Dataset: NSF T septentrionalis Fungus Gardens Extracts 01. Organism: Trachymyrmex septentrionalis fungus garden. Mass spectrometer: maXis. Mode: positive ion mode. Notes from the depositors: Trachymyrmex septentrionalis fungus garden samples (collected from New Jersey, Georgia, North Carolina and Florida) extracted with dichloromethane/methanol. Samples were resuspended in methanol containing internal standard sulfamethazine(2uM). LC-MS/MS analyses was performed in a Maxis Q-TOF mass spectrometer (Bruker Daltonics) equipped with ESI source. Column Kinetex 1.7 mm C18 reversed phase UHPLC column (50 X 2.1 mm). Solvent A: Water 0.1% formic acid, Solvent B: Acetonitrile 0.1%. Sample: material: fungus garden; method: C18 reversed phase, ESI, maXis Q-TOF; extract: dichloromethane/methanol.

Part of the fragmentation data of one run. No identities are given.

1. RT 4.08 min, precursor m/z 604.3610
- 301.0316	33
- 304.1463	69
- 319.1530	47
- 336.1114	54
- 339.2187	42
- 392.8497	32
- 395.2804	48
- 401.0439	46
- 402.0894	59
- 402.4675	35
- 408.7311	41
- 422.9855	33
- 425.0135	32
- 438.2828	40
- 458.1550	41
- 463.2437	33
- 467.0415	54
- 476.5536	68
- 477.1490	30
- 479.2394	50
- 487.0903	38
- 488.0757	46
- 490.0625	36
- 497.1539	43
- 503.0110	44
- 506.0266	48
- 517.8287	36
- 534.2839	54
- 541.2234	42
- 544.2865	31
- 570.2027	37
- 570.2673	52
- 601.3340	39
- 601.8211	44
- 602.3205	100

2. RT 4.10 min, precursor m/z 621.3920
- 178.1209	41
- 192.0634	27
- 199.1225	100
- 221.1419	50
- 249.1628	38
- 287.1570	35
- 370.2498	24
- 386.0944	30
- 411.4826	25
- 424.0795	27
- 441.2663	23
- 442.9817	26
- 445.2083	24
- 455.7819	40
- 467.9755	22
- 479.0222	20
- 482.2610	33
- 499.3113	42
- 526.9116	42
- 529.9969	21
- 530.2536	27
- 551.2979	25
- 555.2498	28
- 591.3668	37
- 594.0986	28
- 595.3356	25
- 611.3251	29
- 614.3718	28
- 617.5945	31

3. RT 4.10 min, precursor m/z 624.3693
- 199.0930	24
- 223.1618	22
- 238.0788	21
- 239.1659	14
- 244.1247	18
- 248.9026	17
- 285.0724	16
- 321.9341	16
- 327.1953	21
- 403.8954	17
- 431.1555	15
- 437.2414	28
- 462.0816	30
- 475.0690	15
- 477.9859	14
- 478.9719	26
- 508.8835	23
- 523.1972	20
- 537.1619	14
- 551.2971	14
- 564.1935	17
- 572.3926	16
- 622.0297	100
- 622.3244	21

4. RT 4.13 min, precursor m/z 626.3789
- 177.1135	50
- 225.0882	95
- 250.0629	53
- 258.1306	59
- 275.1492	60
- 277.2128	40
- 283.0317	50
- 298.8952	42
- 300.9832	82
- 313.1037	56
- 353.1240	50
- 360.1424	55
- 399.0732	63
- 415.2496	42
- 423.0791	50
- 425.1255	46
- 440.2523	42
- 442.1299	60
- 446.8608	47
- 448.9218	71
- 454.2446	44
- 478.9896	43
- 480.7990	42
- 509.9685	63
- 526.3044	57
- 540.9988	70
- 546.1997	50
- 551.2401	43
- 552.9338	59
- 561.1123	45
- 574.9727	100
- 575.3549	55
- 575.8358	42
- 591.3536	45
- 609.2154	41
- 623.3221	47

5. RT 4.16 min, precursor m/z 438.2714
- 195.1425	50
- 202.1257	61
- 227.1740	73
- 228.9872	52
- 234.0976	90
- 247.0792	49
- 248.0689	58
- 256.0255	97
- 274.8827	51
- 284.1977	58
- 287.0384	71
- 288.0729	55
- 289.0620	61
- 297.1494	62
- 305.1285	65
- 312.1131	70
- 328.9813	44
- 338.8819	49
- 339.9519	58
- 348.0827	100
- 362.0234	52
- 399.1496	55
- 401.2543	44
- 419.0559	61
- 423.2239	64
- 436.2342	49
- 436.2692	45

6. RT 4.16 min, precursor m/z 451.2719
- 189.0419	36
- 199.1001	40
- 222.0598	54
- 232.0665	43
- 257.0535	37
- 290.1603	38
- 294.9142	41
- 307.9606	51
- 309.1891	55
- 358.1709	39
- 369.1357	39
- 434.9806	42
- 437.8911	100
- 449.2236	35
- 449.2559	42

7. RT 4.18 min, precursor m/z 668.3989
- 179.1339	61
- 221.1389	88
- 265.1756	75
- 273.0713	57
- 293.1385	50
- 325.0378	63
- 327.2210	58
- 338.8794	58
- 349.1961	54
- 355.1042	42
- 374.8112	55
- 404.1823	66
- 422.2343	57
- 429.0981	59
- 434.8584	56
- 441.9263	56
- 452.2506	42
- 453.0287	53
- 454.8438	49
- 487.1265	72
- 491.0066	58
- 496.2621	62
- 496.9858	69
- 516.9551	69
- 525.2919	46
- 550.9314	73
- 591.3530	54
- 594.2365	69
- 611.3150	100
- 617.3695	44
- 627.0916	59

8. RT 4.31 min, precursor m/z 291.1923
- 191.9884	7
- 194.0965	10
- 211.0400	4
- 211.9687	18
- 217.0065	7
- 225.0871	10
- 240.8987	10
- 254.0676	9
- 257.1201	12
- 274.2102	9
- 277.2153	10
- 291.1902	100

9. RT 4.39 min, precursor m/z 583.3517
- 166.0881	65
- 188.0970	81
- 223.1333	58
- 283.1737	55
- 309.2320	68
- 380.1817	65
- 404.6507	58
- 415.2578	68
- 432.5267	78
- 438.2215	81
- 450.1895	65
- 481.1590	57
- 508.2737	62
- 509.2918	71
- 521.9250	61
- 535.3302	92
- 552.2969	55
- 569.3242	100

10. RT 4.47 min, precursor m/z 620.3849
- 177.1127	100
- 219.1184	67
- 220.0688	50
- 221.1362	71
- 241.1519	73
- 249.9563	44
- 307.1713	50
- 353.0325	67
- 353.0990	71
- 359.0212	82
- 369.1654	50
- 375.6914	46
- 377.1595	50
- 393.2128	44
- 420.9450	50
- 433.2270	48
- 436.2299	48
- 453.0250	65
- 469.1909	46
- 471.6618	74
- 483.1451	48
- 490.0724	67
- 491.0267	64
- 492.1355	48
- 557.0934	61
- 562.3483	54
- 562.6594	61
- 569.3261	47
- 578.5309	71
- 582.2836	49
- 585.1526	65
- 588.2037	67
- 591.5261	69
- 599.3224	53
- 604.1440	44
- 605.2969	51

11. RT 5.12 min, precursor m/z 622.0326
- 177.1475	16
- 241.0865	11
- 298.8888	13
- 328.2035	8
- 337.0951	8
- 343.2345	11
- 344.1533	13
- 359.2990	10
- 409.1767	6
- 416.2503	11
- 419.7117	8
- 430.2719	10
- 431.0116	10
- 437.2406	10
- 438.9573	12
- 459.8228	11
- 473.9619	9
- 477.3091	6
- 484.9290	11
- 502.8039	7
- 503.2257	7
- 506.1361	8
- 507.9931	8
- 513.2866	9
- 520.1108	6
- 525.2793	7
- 530.1484	10
- 542.9329	11
- 550.0444	11
- 560.0764	7
- 563.1956	7
- 577.0593	8
- 582.4205	12
- 602.3260	6
- 611.3361	10
- 622.0239	100

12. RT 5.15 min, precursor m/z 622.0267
- 215.1381	9
- 221.0394	13
- 254.9269	10
- 262.1563	10
- 297.0966	9
- 300.8625	8
- 328.9838	9
- 336.9450	12
- 354.1833	16
- 355.1489	9
- 356.9081	9
- 389.2068	8
- 391.9926	13
- 402.8794	9
- 409.1760	10
- 414.9818	12
- 423.1792	9
- 453.1060	10
- 455.0731	8
- 478.9877	10
- 490.9210	13
- 497.0055	8
- 501.3033	11
- 503.2518	11
- 527.9556	9
- 535.2990	9
- 540.0280	13
- 540.2480	8
- 541.0052	8
- 553.2446	8
- 573.0000	9
- 585.1551	11
- 585.2261	8
- 603.1742	9
- 620.3237	9
- 622.0295	100
